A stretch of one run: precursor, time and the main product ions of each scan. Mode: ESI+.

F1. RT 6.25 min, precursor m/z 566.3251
| m/z | intensità |
| ---: | ---: |
| 104.1067 | 17.4 |
| 119.0829 | 2.5 |
| 124.9992 | 3.7 |
| 133.1053 | 2.7 |
| 169.1601 | 2.4 |
| 184.0728 | 100.0 |
| 185.0764 | 7.9 |
| 195.1157 | 2.5 |
| 207.9984 | 11.1 |
| 258.1052 | 5.4 |
| 385.2705 | 10.1 |
| 473.1858 | 2.6 |
| 548.3081 | 2.7 |
| 566.3278 | 5.2 |

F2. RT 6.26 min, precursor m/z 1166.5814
| m/z | intensità |
| ---: | ---: |
| 287.2338 | 1.7 |
| 361.2737 | 100.0 |
| 362.2777 | 18.4 |
| 363.2769 | 2.5 |
| 374.2766 | 1.9 |
| 385.2729 | 5.5 |
| 494.3389 | 2.0 |
| 528.2382 | 1.7 |
| 528.2744 | 2.6 |
| 546.1709 | 2.1 |
| 546.2824 | 41.0 |
| 547.2902 | 10.2 |
| 548.2858 | 2.4 |
| 688.3563 | 2.0 |

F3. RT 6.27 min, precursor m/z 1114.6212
| m/z | intensità |
| ---: | ---: |
| 104.1086 | 2.6 |
| 136.0778 | 3.3 |
| 184.0758 | 5.3 |
| 337.2683 | 2.6 |
| 361.2722 | 15.1 |
| 363.2908 | 3.2 |
| 385.2741 | 11.6 |
| 386.2937 | 3.1 |
| 494.3249 | 100.0 |
| 495.3260 | 32.6 |
| 496.3277 | 4.7 |
| 546.2820 | 3.5 |
| 568.2700 | 3.7 |
| 570.3038 | 2.7 |

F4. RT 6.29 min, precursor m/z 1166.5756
| m/z | intensità |
| ---: | ---: |
| 184.0681 | 9.2 |
| 361.2727 | 100.0 |
| 362.2783 | 27.5 |
| 363.2772 | 4.9 |
| 385.2674 | 10.0 |
| 494.3238 | 5.8 |
| 544.3462 | 7.4 |
| 546.2847 | 47.6 |
| 547.2932 | 17.1 |
| 548.2772 | 6.4 |
| 549.2839 | 7.9 |
| 604.2884 | 4.4 |
| 643.2822 | 5.1 |
| 664.3509 | 9.1 |

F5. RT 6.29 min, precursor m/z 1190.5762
| m/z | intensità |
| ---: | ---: |
| 208.0017 | 5.5 |
| 287.2320 | 4.9 |
| 361.2683 | 6.1 |
| 385.2737 | 100.0 |
| 386.2737 | 46.4 |
| 495.3154 | 4.9 |
| 568.2786 | 7.6 |
| 570.2823 | 73.7 |
| 571.2772 | 16.3 |
| 572.2748 | 6.9 |
| 602.1851 | 4.5 |
| 643.2874 | 10.8 |
| 664.3430 | 5.4 |
| 1088.9442 | 5.3 |

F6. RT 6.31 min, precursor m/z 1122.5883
| m/z | intensità |
| ---: | ---: |
| 173.0289 | 1.2 |
| 198.0496 | 2.9 |
| 216.0618 | 1.2 |
| 269.2277 | 1.3 |
| 330.2851 | 2.3 |
| 361.1902 | 1.9 |
| 361.2729 | 100.0 |
| 362.2763 | 33.2 |
| 363.2809 | 3.5 |
| 385.2631 | 1.6 |
| 484.2786 | 1.4 |
| 502.2924 | 80.6 |
| 503.2944 | 16.7 |
| 504.2981 | 3.6 |

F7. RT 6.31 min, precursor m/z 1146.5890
| m/z | intensità |
| ---: | ---: |
| 216.0638 | 2.2 |
| 361.2761 | 4.5 |
| 362.2757 | 1.4 |
| 385.2729 | 100.0 |
| 386.2749 | 33.0 |
| 387.2804 | 5.1 |
| 502.2920 | 2.5 |
| 508.2853 | 1.6 |
| 522.2851 | 2.5 |
| 524.2791 | 7.2 |
| 526.2924 | 84.5 |
| 527.2951 | 26.5 |
| 528.2943 | 5.9 |
| 643.2802 | 2.5 |

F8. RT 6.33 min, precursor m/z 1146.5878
| m/z | intensità |
| ---: | ---: |
| 184.0728 | 11.7 |
| 337.2750 | 4.0 |
| 361.2591 | 8.0 |
| 385.2720 | 100.0 |
| 386.2780 | 20.8 |
| 520.3395 | 19.8 |
| 521.3431 | 18.8 |
| 522.2807 | 7.1 |
| 522.3409 | 4.3 |
| 523.2909 | 5.8 |
| 523.3411 | 5.7 |
| 524.2714 | 8.7 |
| 526.2925 | 93.8 |
| 527.2935 | 27.5 |

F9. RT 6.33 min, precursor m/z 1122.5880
| m/z | intensità |
| ---: | ---: |
| 84.0428 | 4.3 |
| 106.0503 | 4.4 |
| 184.0736 | 19.0 |
| 216.0679 | 6.9 |
| 361.2718 | 100.0 |
| 362.2743 | 25.0 |
| 363.2767 | 7.7 |
| 385.2688 | 4.3 |
| 502.2932 | 69.0 |
| 503.3008 | 22.0 |
| 520.3418 | 29.1 |
| 526.3043 | 5.6 |
| 546.2882 | 7.5 |
| 643.2853 | 4.3 |

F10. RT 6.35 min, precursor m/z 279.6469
| m/z | intensità |
| ---: | ---: |
| 86.0975 | 8.1 |
| 104.1047 | 21.4 |
| 112.9897 | 7.4 |
| 124.9992 | 28.8 |
| 136.9336 | 7.1 |
| 162.9482 | 6.8 |
| 172.9524 | 8.1 |
| 180.9574 | 9.6 |
| 181.0242 | 21.6 |
| 184.0730 | 100.0 |
| 198.9659 | 20.9 |
| 216.9787 | 10.4 |
| 240.0993 | 36.5 |
| 254.9950 | 5.7 |

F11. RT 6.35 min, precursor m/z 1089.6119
| m/z | intensità |
| ---: | ---: |
| 184.0725 | 90.0 |
| 185.0767 | 7.4 |
| 361.2706 | 3.5 |
| 520.3392 | 100.0 |
| 521.3432 | 26.6 |
| 522.3431 | 5.8 |
| 542.3165 | 6.4 |
| 544.3388 | 61.9 |
| 545.3434 | 21.3 |
| 546.2816 | 11.5 |
| 546.3488 | 4.5 |
| 568.3387 | 21.4 |
| 569.3417 | 7.4 |
| 1087.6729 | 21.4 |

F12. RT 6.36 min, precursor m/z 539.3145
| m/z | intensità |
| ---: | ---: |
| 86.0969 | 3.8 |
| 104.1078 | 7.0 |
| 124.9926 | 3.0 |
| 146.9826 | 52.4 |
| 184.0738 | 100.0 |
| 185.0730 | 3.1 |
| 240.0996 | 17.5 |
| 337.2737 | 28.7 |
| 338.2724 | 6.9 |
| 359.2572 | 8.5 |
| 483.2485 | 54.7 |
| 484.2439 | 3.4 |
| 503.1916 | 4.2 |
| 520.3409 | 3.7 |

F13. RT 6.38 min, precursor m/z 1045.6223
| m/z | intensità |
| ---: | ---: |
| 184.0724 | 62.8 |
| 185.0752 | 3.2 |
| 361.2699 | 1.9 |
| 502.2938 | 10.3 |
| 503.2975 | 2.4 |
| 520.3397 | 21.6 |
| 521.3456 | 5.7 |
| 526.2935 | 2.5 |
| 544.3393 | 100.0 |
| 545.3438 | 32.1 |
| 546.3450 | 6.2 |
| 547.3484 | 1.5 |
| 568.3386 | 7.7 |
| 569.3430 | 2.3 |

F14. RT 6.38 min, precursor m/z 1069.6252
| m/z | intensità |
| ---: | ---: |
| 184.0733 | 77.5 |
| 185.0767 | 3.2 |
| 385.2732 | 1.9 |
| 502.2943 | 9.8 |
| 503.2977 | 2.1 |
| 526.2975 | 11.9 |
| 527.2994 | 2.6 |
| 544.3406 | 100.0 |
| 545.3439 | 29.2 |
| 546.3497 | 5.2 |
| 566.3219 | 2.1 |
| 568.3413 | 67.2 |
| 569.3454 | 17.0 |
| 570.3458 | 2.5 |

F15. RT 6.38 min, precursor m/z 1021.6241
| m/z | intensità |
| ---: | ---: |
| 184.0720 | 100.0 |
| 185.0730 | 4.6 |
| 361.2738 | 5.3 |
| 478.2917 | 5.5 |
| 494.3111 | 3.9 |
| 502.2890 | 6.3 |
| 520.3362 | 88.6 |
| 521.3387 | 23.2 |
| 522.3437 | 3.5 |
| 524.2770 | 3.1 |
| 526.2939 | 10.9 |
| 527.2968 | 3.1 |
| 544.3369 | 31.4 |
| 545.3406 | 15.0 |

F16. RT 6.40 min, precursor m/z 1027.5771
| m/z | intensità |
| ---: | ---: |
| 330.2809 | 4.2 |
| 361.2725 | 14.6 |
| 362.2785 | 4.3 |
| 385.2724 | 25.8 |
| 386.2757 | 5.7 |
| 484.2813 | 9.8 |
| 502.2921 | 72.9 |
| 503.2995 | 17.2 |
| 508.2802 | 15.9 |
| 509.2870 | 4.2 |
| 524.2708 | 6.8 |
| 526.2924 | 100.0 |
| 527.2939 | 30.4 |
| 528.2983 | 6.2 |

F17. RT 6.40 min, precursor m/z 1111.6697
| m/z | intensità |
| ---: | ---: |
| 184.0361 | 4.9 |
| 184.0736 | 100.0 |
| 185.0762 | 6.7 |
| 186.0810 | 4.4 |
| 502.2859 | 6.0 |
| 526.2951 | 7.6 |
| 544.3387 | 50.0 |
| 545.3342 | 15.8 |
| 566.3246 | 8.7 |
| 568.3392 | 66.8 |
| 569.3323 | 15.8 |
| 570.3480 | 4.1 |
| 590.3192 | 17.0 |
| 616.3271 | 4.5 |

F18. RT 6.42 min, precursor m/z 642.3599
| m/z | intensità |
| ---: | ---: |
| 95.0839 | 4.4 |
| 104.1041 | 2.9 |
| 135.1182 | 2.5 |
| 188.0892 | 17.2 |
| 206.1043 | 6.0 |
| 220.0372 | 7.5 |
| 268.0582 | 6.6 |
| 286.0681 | 4.9 |
| 304.0807 | 6.4 |
| 337.2733 | 2.5 |
| 339.2895 | 100.0 |
| 340.2945 | 25.2 |
| 341.2995 | 5.5 |
| 558.3171 | 2.7 |

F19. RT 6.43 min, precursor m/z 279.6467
| m/z | intensità |
| ---: | ---: |
| 104.1053 | 40.1 |
| 109.1002 | 13.7 |
| 112.9909 | 15.7 |
| 124.9987 | 18.3 |
| 131.0007 | 18.9 |
| 136.9328 | 21.0 |
| 149.0156 | 15.9 |
| 162.9447 | 26.5 |
| 163.0126 | 13.6 |
| 184.0729 | 100.0 |
| 190.9581 | 13.3 |
| 198.9689 | 33.9 |
| 216.9766 | 26.2 |
| 228.9805 | 16.1 |

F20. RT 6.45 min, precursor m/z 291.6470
| m/z | intensità |
| ---: | ---: |
| 104.1060 | 40.5 |
| 112.9893 | 28.3 |
| 124.9993 | 20.9 |
| 136.9298 | 8.5 |
| 149.0136 | 11.0 |
| 154.9436 | 8.9 |
| 162.9463 | 17.2 |
| 172.9630 | 9.3 |
| 184.0732 | 100.0 |
| 198.9697 | 18.1 |
| 216.9802 | 45.8 |
| 223.0360 | 8.2 |
| 228.9791 | 17.6 |
| 240.0953 | 20.4 |

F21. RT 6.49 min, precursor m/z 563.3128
| m/z | intensità |
| ---: | ---: |
| 104.1060 | 100.0 |
| 184.0340 | 5.3 |
| 184.0744 | 34.4 |
| 240.0949 | 6.9 |
| 296.0340 | 5.3 |
| 314.0781 | 5.2 |
| 361.2734 | 5.0 |
| 502.3267 | 5.2 |
| 507.1893 | 5.6 |
| 507.2469 | 76.1 |
| 508.2511 | 9.4 |
| 520.3448 | 9.3 |
| 526.3468 | 6.8 |
| 544.3444 | 11.0 |

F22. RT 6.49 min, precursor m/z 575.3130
| m/z | intensità |
| ---: | ---: |
| 98.9828 | 2.9 |
| 104.1054 | 3.5 |
| 155.0098 | 15.9 |
| 173.0199 | 2.8 |
| 184.0699 | 1.6 |
| 239.2360 | 3.1 |
| 261.0392 | 2.8 |
| 313.2722 | 100.0 |
| 314.2756 | 25.3 |
| 315.2823 | 2.9 |
| 317.0626 | 5.5 |
| 335.0680 | 3.4 |
| 387.2897 | 1.9 |
| 393.2430 | 3.9 |

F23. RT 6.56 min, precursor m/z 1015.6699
| m/z | intensità |
| ---: | ---: |
| 104.1061 | 11.2 |
| 184.0721 | 100.0 |
| 185.0734 | 5.9 |
| 459.2393 | 10.1 |
| 496.3386 | 87.0 |
| 497.3391 | 20.4 |
| 498.3461 | 4.5 |
| 518.3196 | 71.5 |
| 519.3241 | 27.3 |
| 520.3375 | 77.4 |
| 521.3435 | 16.0 |
| 522.3422 | 4.3 |
| 1013.6517 | 12.5 |
| 1015.6735 | 18.7 |

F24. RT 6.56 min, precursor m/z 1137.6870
| m/z | intensità |
| ---: | ---: |
| 105.8772 | 1.5 |
| 184.0740 | 42.5 |
| 186.0809 | 1.7 |
| 454.2877 | 3.1 |
| 496.2262 | 3.0 |
| 496.3398 | 100.0 |
| 497.3422 | 31.9 |
| 498.3475 | 3.0 |
| 518.3137 | 2.8 |
| 519.3275 | 1.5 |
| 521.3325 | 1.6 |
| 568.3247 | 3.0 |

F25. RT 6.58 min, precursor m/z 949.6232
| m/z | intensità |
| ---: | ---: |
| 184.0726 | 84.2 |
| 185.0762 | 5.5 |
| 313.2693 | 1.6 |
| 454.2957 | 3.1 |
| 478.3320 | 2.1 |
| 479.3338 | 1.0 |
| 496.3387 | 100.0 |
| 497.3438 | 27.0 |
| 498.3430 | 3.6 |

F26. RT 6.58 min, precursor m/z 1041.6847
| m/z | intensità |
| ---: | ---: |
| 104.1059 | 3.0 |
| 184.0725 | 100.0 |
| 185.0753 | 4.6 |
| 496.3397 | 50.5 |
| 497.3403 | 11.1 |
| 498.3445 | 3.5 |
| 518.3205 | 2.0 |
| 544.3381 | 5.8 |
| 546.2758 | 1.9 |
| 546.3555 | 40.9 |
| 547.3591 | 10.7 |
| 548.3533 | 2.2 |
| 1039.6665 | 3.8 |
| 1041.6936 | 20.4 |

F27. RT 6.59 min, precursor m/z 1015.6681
| m/z | intensità |
| ---: | ---: |
| 159.1036 | 6.6 |
| 184.0739 | 100.0 |
| 313.2679 | 19.2 |
| 339.2886 | 6.5 |
| 454.2911 | 10.0 |
| 496.2933 | 7.5 |
| 496.3393 | 48.3 |
| 497.3297 | 10.6 |
| 518.3239 | 25.6 |
| 519.3555 | 9.1 |
| 520.3437 | 12.7 |
| 521.3394 | 6.9 |
| 568.3361 | 7.5 |
| 1015.6767 | 6.9 |

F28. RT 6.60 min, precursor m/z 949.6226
| m/z | intensità |
| ---: | ---: |
| 120.0835 | 5.7 |
| 125.0700 | 4.4 |
| 184.0734 | 100.0 |
| 185.0809 | 11.1 |
| 263.1735 | 4.4 |
| 313.2693 | 6.5 |
| 337.2810 | 4.4 |
| 496.2461 | 4.7 |
| 496.3358 | 63.5 |
| 497.3456 | 24.4 |
| 520.3577 | 6.4 |
| 568.3312 | 6.0 |
| 570.3552 | 5.8 |
| 590.3314 | 5.0 |

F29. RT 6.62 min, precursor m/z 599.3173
| m/z | intensità |
| ---: | ---: |
| 95.0858 | 4.6 |
| 109.1024 | 3.6 |
| 121.1032 | 3.1 |
| 135.1201 | 4.1 |
| 155.0081 | 17.4 |
| 173.0047 | 3.6 |
| 173.0194 | 5.4 |
| 184.0737 | 5.8 |
| 220.0332 | 4.6 |
| 247.2438 | 3.9 |
| 265.2494 | 7.3 |
| 339.2877 | 100.0 |
| 340.2903 | 22.9 |
| 341.2951 | 5.0 |

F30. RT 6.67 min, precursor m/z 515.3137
| m/z | intensità |
| ---: | ---: |
| 86.0962 | 2.6 |
| 104.1064 | 97.8 |
| 105.1096 | 6.4 |
| 146.9817 | 6.3 |
| 184.0753 | 3.5 |
| 240.1010 | 7.4 |
| 313.2743 | 15.9 |
| 449.1910 | 4.1 |
| 459.2469 | 100.0 |
| 460.2512 | 5.1 |
| 478.2599 | 4.9 |
| 478.3269 | 15.3 |
| 479.3238 | 4.6 |
| 515.3169 | 5.7 |

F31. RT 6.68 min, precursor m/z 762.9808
| m/z | intensità |
| ---: | ---: |
| 86.0938 | 2.7 |
| 104.1066 | 100.0 |
| 105.1126 | 2.9 |
| 136.0799 | 2.8 |
| 184.0732 | 91.0 |
| 185.0751 | 6.0 |
| 478.3259 | 3.6 |
| 496.2975 | 5.2 |
| 496.3388 | 2.6 |
| 515.3030 | 4.0 |
| 518.3212 | 9.1 |
| 760.4689 | 3.3 |
| 760.5796 | 18.5 |
| 762.9763 | 9.0 |

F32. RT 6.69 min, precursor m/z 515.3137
| m/z | intensità |
| ---: | ---: |
| 86.0976 | 4.8 |
| 104.1061 | 100.0 |
| 105.1083 | 5.3 |
| 146.9823 | 9.9 |
| 184.0748 | 5.7 |
| 240.0975 | 7.9 |
| 272.9992 | 3.1 |
| 313.2705 | 19.9 |
| 449.1946 | 4.0 |
| 459.2464 | 95.3 |
| 460.2489 | 6.0 |
| 478.2570 | 6.1 |
| 478.3235 | 15.7 |
| 479.3271 | 3.5 |

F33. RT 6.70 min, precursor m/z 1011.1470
| m/z | intensità |
| ---: | ---: |
| 104.1070 | 47.9 |
| 184.0717 | 31.6 |
| 496.2871 | 10.4 |
| 496.3407 | 86.3 |
| 497.3517 | 22.6 |
| 510.3030 | 8.2 |
| 510.3733 | 8.2 |
| 518.3226 | 100.0 |
| 519.3210 | 25.3 |
| 520.3339 | 10.5 |
| 522.3629 | 8.8 |
| 534.3562 | 9.5 |
| 599.4291 | 7.7 |
| 1011.1418 | 17.9 |

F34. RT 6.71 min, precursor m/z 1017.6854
| m/z | intensità |
| ---: | ---: |
| 104.1071 | 12.0 |
| 184.0734 | 61.8 |
| 185.0763 | 3.6 |
| 478.3267 | 2.7 |
| 496.3392 | 100.0 |
| 497.3417 | 22.9 |
| 498.3465 | 3.2 |
| 518.3247 | 8.6 |
| 519.3187 | 4.5 |
| 520.3420 | 5.6 |
| 522.3530 | 66.1 |
| 523.3602 | 17.3 |
| 524.3603 | 3.8 |
| 1017.6888 | 34.3 |

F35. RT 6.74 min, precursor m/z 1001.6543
| m/z | intensità |
| ---: | ---: |
| 104.1047 | 1.7 |
| 184.0727 | 72.8 |
| 185.0760 | 3.9 |
| 339.2894 | 1.3 |
| 480.2996 | 2.9 |
| 496.3428 | 2.1 |
| 504.3416 | 1.7 |
| 518.3193 | 3.4 |
| 519.3264 | 2.1 |
| 520.3382 | 1.7 |
| 522.3545 | 100.0 |
| 523.3581 | 27.9 |
| 524.3566 | 2.5 |

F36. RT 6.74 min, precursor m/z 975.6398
| m/z | intensità |
| ---: | ---: |
| 104.1045 | 3.4 |
| 184.0745 | 11.4 |
| 339.2948 | 3.2 |
| 478.3369 | 3.6 |
| 480.3162 | 1.8 |
| 496.3396 | 100.0 |
| 497.2520 | 1.2 |
| 497.3438 | 22.6 |
| 498.3395 | 4.2 |
| 502.2868 | 1.3 |
| 522.3585 | 2.9 |
| 545.3367 | 1.1 |
| 570.3448 | 1.6 |
| 592.3454 | 1.1 |

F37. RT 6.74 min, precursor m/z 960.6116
| m/z | intensità |
| ---: | ---: |
| 104.1077 | 4.7 |
| 184.0739 | 15.7 |
| 216.0663 | 2.5 |
| 339.2874 | 40.6 |
| 340.2921 | 7.8 |
| 462.2964 | 19.5 |
| 463.3056 | 5.9 |
| 480.2461 | 4.8 |
| 480.3060 | 100.0 |
| 481.3055 | 26.8 |
| 482.3177 | 6.4 |
| 483.3160 | 3.1 |
| 522.3521 | 3.3 |
| 570.3480 | 2.9 |

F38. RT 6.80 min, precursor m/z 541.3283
| m/z | intensità |
| ---: | ---: |
| 86.0983 | 6.5 |
| 104.1066 | 96.8 |
| 105.1084 | 3.0 |
| 146.9809 | 8.5 |
| 184.0724 | 49.5 |
| 240.0955 | 7.2 |
| 339.2917 | 9.6 |
| 475.2058 | 5.5 |
| 485.2618 | 100.0 |
| 486.2759 | 8.7 |
| 504.2804 | 3.1 |
| 504.3446 | 13.1 |
| 505.3461 | 5.6 |
| 541.3333 | 8.6 |

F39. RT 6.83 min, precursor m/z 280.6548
| m/z | intensità |
| ---: | ---: |
| 86.0939 | 9.1 |
| 104.1073 | 44.9 |
| 112.9923 | 12.7 |
| 124.9983 | 9.0 |
| 136.9332 | 9.9 |
| 149.0134 | 10.9 |
| 162.9470 | 9.0 |
| 180.9591 | 10.6 |
| 184.0716 | 100.0 |
| 192.9545 | 12.4 |
| 198.9690 | 28.1 |
| 216.9786 | 26.0 |
| 228.9776 | 20.9 |
| 246.9857 | 9.5 |

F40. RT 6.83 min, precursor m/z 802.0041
| m/z | intensità |
| ---: | ---: |
| 104.1068 | 100.0 |
| 184.0724 | 25.1 |
| 199.0794 | 4.7 |
| 249.1531 | 3.6 |
| 275.2215 | 4.3 |
| 485.2684 | 8.9 |
| 504.3635 | 4.1 |
| 522.3458 | 9.7 |
| 544.3352 | 37.3 |
| 545.3516 | 6.6 |

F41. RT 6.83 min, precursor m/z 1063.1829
| m/z | intensità |
| ---: | ---: |
| 86.0901 | 6.3 |
| 104.1060 | 31.7 |
| 120.0787 | 9.1 |
| 184.0727 | 5.8 |
| 482.3346 | 4.4 |
| 522.3571 | 58.8 |
| 523.3575 | 17.8 |
| 524.3721 | 5.1 |
| 544.2277 | 7.4 |
| 544.3431 | 100.0 |
| 545.3365 | 29.3 |

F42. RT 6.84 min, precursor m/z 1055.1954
| m/z | intensità |
| ---: | ---: |
| 184.0710 | 10.9 |
| 496.3374 | 4.5 |
| 522.2574 | 6.3 |
| 522.3536 | 100.0 |
| 523.2935 | 8.1 |
| 523.3610 | 33.3 |
| 524.3263 | 3.9 |
| 524.3664 | 9.8 |
| 544.3320 | 14.2 |
| 1043.7104 | 35.0 |
| 1044.5995 | 4.1 |
| 1044.7107 | 12.4 |
| 1045.7181 | 15.4 |
| 1046.7164 | 3.9 |

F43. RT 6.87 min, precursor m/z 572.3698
| m/z | intensità |
| ---: | ---: |
| 104.1051 | 25.6 |
| 121.0755 | 4.5 |
| 158.9359 | 4.6 |
| 184.0722 | 100.0 |
| 185.0749 | 18.9 |
| 186.0794 | 4.7 |
| 222.9500 | 5.2 |
| 441.2470 | 5.6 |
| 554.3848 | 5.2 |
| 572.3630 | 6.6 |

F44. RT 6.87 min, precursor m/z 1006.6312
| m/z | intensità |
| ---: | ---: |
| 104.1057 | 18.2 |
| 106.1178 | 5.7 |
| 184.0717 | 13.0 |
| 226.1170 | 5.4 |
| 410.2212 | 5.7 |
| 480.2944 | 5.2 |
| 520.3359 | 8.1 |
| 522.3525 | 100.0 |
| 523.3616 | 32.4 |
| 524.3632 | 9.8 |
| 529.2490 | 6.8 |
| 544.3387 | 5.7 |
| 545.3818 | 5.1 |
| 730.1794 | 6.9 |

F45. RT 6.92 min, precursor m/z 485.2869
| m/z | intensità |
| ---: | ---: |
| 81.0722 | 4.6 |
| 98.9684 | 5.0 |
| 98.9856 | 28.5 |
| 103.0773 | 6.5 |
| 117.0709 | 4.6 |
| 155.0080 | 19.2 |
| 173.0196 | 8.4 |
| 174.9467 | 4.8 |
| 184.0775 | 8.3 |
| 239.2464 | 5.5 |
| 313.2112 | 4.9 |
| 313.2707 | 100.0 |
| 314.2749 | 25.3 |
| 450.2916 | 5.5 |

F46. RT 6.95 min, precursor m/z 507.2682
| m/z | intensità |
| ---: | ---: |
| 86.0961 | 6.2 |
| 98.9819 | 5.5 |
| 100.1103 | 18.6 |
| 104.1045 | 14.6 |
| 111.1153 | 6.3 |
| 125.0004 | 6.2 |
| 184.0725 | 100.0 |
| 195.0058 | 4.9 |
| 196.0066 | 4.7 |
| 313.2743 | 12.6 |
| 339.2821 | 5.5 |
| 339.3113 | 5.6 |
| 415.2336 | 9.0 |
| 507.2639 | 5.1 |

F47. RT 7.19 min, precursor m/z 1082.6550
| m/z | intensità |
| ---: | ---: |
| 184.0679 | 3.6 |
| 198.0524 | 1.5 |
| 216.0687 | 1.6 |
| 341.3041 | 24.1 |
| 342.3036 | 8.3 |
| 421.2532 | 1.7 |
| 464.2737 | 1.5 |
| 464.3142 | 14.4 |
| 465.3188 | 2.2 |
| 482.3255 | 100.0 |
| 483.2459 | 1.8 |
| 483.3305 | 18.3 |
| 548.2609 | 1.4 |

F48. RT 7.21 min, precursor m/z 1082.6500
| m/z | intensità |
| ---: | ---: |
| 216.0665 | 1.4 |
| 310.3040 | 2.5 |
| 341.3041 | 22.5 |
| 342.3024 | 2.7 |
| 421.2686 | 3.9 |
| 422.2664 | 1.7 |
| 438.3408 | 1.2 |
| 464.3100 | 15.3 |
| 465.3149 | 4.0 |
| 482.3225 | 100.0 |
| 483.3246 | 23.5 |
| 484.3331 | 3.2 |
| 524.3619 | 1.5 |
| 734.5600 | 1.1 |

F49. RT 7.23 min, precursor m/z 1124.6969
| m/z | intensità |
| ---: | ---: |
| 184.0727 | 71.1 |
| 185.0801 | 3.3 |
| 341.3129 | 8.2 |
| 506.3569 | 3.5 |
| 508.2957 | 3.8 |
| 524.2704 | 2.9 |
| 524.3678 | 100.0 |
| 525.3762 | 32.9 |
| 526.3066 | 13.0 |
| 526.3791 | 7.2 |
| 527.3239 | 5.9 |
| 527.3920 | 3.4 |
| 546.3604 | 4.0 |
| 645.2993 | 2.8 |

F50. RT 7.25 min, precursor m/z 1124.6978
| m/z | intensità |
| ---: | ---: |
| 184.0722 | 57.2 |
| 185.0784 | 4.7 |
| 341.2991 | 5.6 |
| 342.3026 | 3.9 |
| 421.2651 | 3.9 |
| 508.3047 | 3.2 |
| 522.3565 | 2.9 |
| 524.3671 | 100.0 |
| 525.3753 | 36.2 |
| 526.3107 | 12.9 |
| 526.3706 | 10.3 |
| 527.3114 | 8.4 |
| 546.3522 | 3.5 |
| 734.5616 | 2.7 |

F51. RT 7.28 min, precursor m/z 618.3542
| m/z | intensità |
| ---: | ---: |
| 155.0104 | 20.3 |
| 184.0765 | 11.6 |
| 289.9438 | 6.5 |
| 331.9470 | 11.0 |
| 341.3020 | 100.0 |
| 342.3065 | 20.0 |
| 351.9587 | 7.2 |
| 393.9606 | 9.9 |
| 413.9770 | 9.7 |
| 415.9708 | 6.5 |
| 455.9837 | 9.4 |
| 477.9860 | 22.3 |
| 540.0026 | 58.4 |
| 558.0134 | 26.0 |

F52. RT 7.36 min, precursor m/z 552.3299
| m/z | intensità |
| ---: | ---: |
| 104.1075 | 39.5 |
| 184.0734 | 100.0 |
| 185.0777 | 10.0 |
| 240.0995 | 3.7 |
| 282.0061 | 11.2 |
| 300.0122 | 4.0 |
| 314.0321 | 9.3 |
| 341.3006 | 7.8 |
| 506.3521 | 22.5 |
| 507.3651 | 16.1 |
| 522.2610 | 6.4 |
| 524.2669 | 10.8 |
| 524.3721 | 25.9 |
| 525.3748 | 11.6 |

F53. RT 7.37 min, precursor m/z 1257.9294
| m/z | intensità |
| ---: | ---: |
| 104.1115 | 9.3 |
| 184.0714 | 43.0 |
| 185.0770 | 5.6 |
| 524.3735 | 59.1 |
| 525.3721 | 38.1 |
| 526.3777 | 4.8 |
| 538.4445 | 3.5 |
| 546.3445 | 3.5 |
| 734.5728 | 58.6 |
| 735.5074 | 7.7 |
| 735.5667 | 29.4 |
| 736.5808 | 11.7 |
| 748.5963 | 4.0 |
| 1257.9333 | 100.0 |

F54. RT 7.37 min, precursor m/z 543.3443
| m/z | intensità |
| ---: | ---: |
| 104.0790 | 2.4 |
| 104.1058 | 100.0 |
| 105.1063 | 3.2 |
| 146.9780 | 5.2 |
| 184.0711 | 15.4 |
| 240.1001 | 3.0 |
| 341.3037 | 12.4 |
| 373.1995 | 2.2 |
| 487.2795 | 86.5 |
| 488.2776 | 3.7 |
| 503.2609 | 2.8 |
| 506.2914 | 4.3 |
| 506.3591 | 11.4 |
| 507.3634 | 2.1 |

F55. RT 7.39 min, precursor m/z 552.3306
| m/z | intensità |
| ---: | ---: |
| 104.1041 | 37.7 |
| 184.0715 | 100.0 |
| 185.0754 | 7.4 |
| 224.0086 | 5.8 |
| 282.0004 | 6.2 |
| 341.2974 | 8.5 |
| 367.3156 | 6.8 |
| 490.2946 | 5.4 |
| 506.3732 | 20.3 |
| 507.3608 | 8.0 |
| 524.2580 | 9.0 |
| 524.3635 | 11.4 |
| 542.2769 | 7.9 |
| 550.3873 | 6.6 |

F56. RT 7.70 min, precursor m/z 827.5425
| m/z | intensità |
| ---: | ---: |
| 147.1234 | 3.8 |
| 163.0120 | 2.8 |
| 175.1526 | 2.6 |
| 184.0436 | 3.9 |
| 184.0739 | 21.5 |
| 195.1194 | 3.7 |
| 198.1420 | 2.9 |
| 216.0849 | 3.0 |
| 269.1569 | 2.6 |
| 425.1872 | 6.3 |
| 425.2727 | 100.0 |
| 426.2319 | 4.3 |
| 426.2705 | 28.3 |
| 478.3259 | 3.7 |

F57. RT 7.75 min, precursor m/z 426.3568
| m/z | intensità |
| ---: | ---: |
| 57.0380 | 3.3 |
| 84.0861 | 3.8 |
| 85.0282 | 100.0 |
| 109.1012 | 4.4 |
| 129.0705 | 3.1 |
| 144.1003 | 30.3 |
| 151.1488 | 4.5 |
| 181.0232 | 3.0 |
| 184.0656 | 4.3 |
| 191.1743 | 2.9 |
| 297.2105 | 4.4 |
| 331.2132 | 3.2 |
| 367.2932 | 3.5 |
| 426.3578 | 25.6 |

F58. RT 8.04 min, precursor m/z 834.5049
| m/z | intensità |
| ---: | ---: |
| 81.0747 | 8.0 |
| 184.0317 | 6.3 |
| 184.0737 | 100.0 |
| 268.9942 | 6.8 |
| 283.9974 | 23.1 |
| 355.2121 | 7.3 |
| 478.3276 | 11.6 |
| 575.4879 | 14.1 |
| 643.9961 | 6.8 |
| 649.5042 | 6.7 |
| 651.5240 | 6.2 |
| 773.4961 | 6.1 |
| 775.5091 | 6.3 |
| 832.5811 | 5.9 |

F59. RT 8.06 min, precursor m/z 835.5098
| m/z | intensità |
| ---: | ---: |
| 109.1011 | 4.8 |
| 150.1371 | 4.6 |
| 153.1239 | 5.7 |
| 184.0724 | 100.0 |
| 185.0775 | 11.1 |
| 268.0049 | 7.3 |
| 282.9746 | 4.6 |
| 283.9997 | 25.0 |
| 478.3254 | 4.9 |
| 551.5008 | 4.9 |
| 575.5176 | 5.1 |
| 576.5047 | 6.8 |
| 577.5502 | 4.6 |
| 651.5273 | 10.9 |

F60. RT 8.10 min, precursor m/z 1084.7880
| m/z | intensità |
| ---: | ---: |
| 146.9797 | 1.4 |
| 184.0734 | 5.3 |
| 185.0870 | 1.4 |
| 574.4940 | 1.9 |
| 697.4829 | 5.9 |
| 698.4847 | 1.4 |
| 734.5692 | 2.7 |
| 756.4189 | 2.4 |
| 756.5488 | 100.0 |
| 757.3339 | 1.6 |
| 757.4396 | 2.2 |
| 757.5565 | 36.3 |
| 758.5540 | 13.1 |
| 759.5670 | 1.5 |

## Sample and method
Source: Mus musculus
Mass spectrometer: maXis
Study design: Mouse liver extracts from antibiotic-treated mice that were gavaged with bile acids (glycocholic, taurocholic and amino acid-conjugated cholic acids). The study looks at bile acid conjugates in the liver.
This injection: treatment: antibiotics and bile acid gavage; material: liver
Title: Antibiotic Mice Liver data
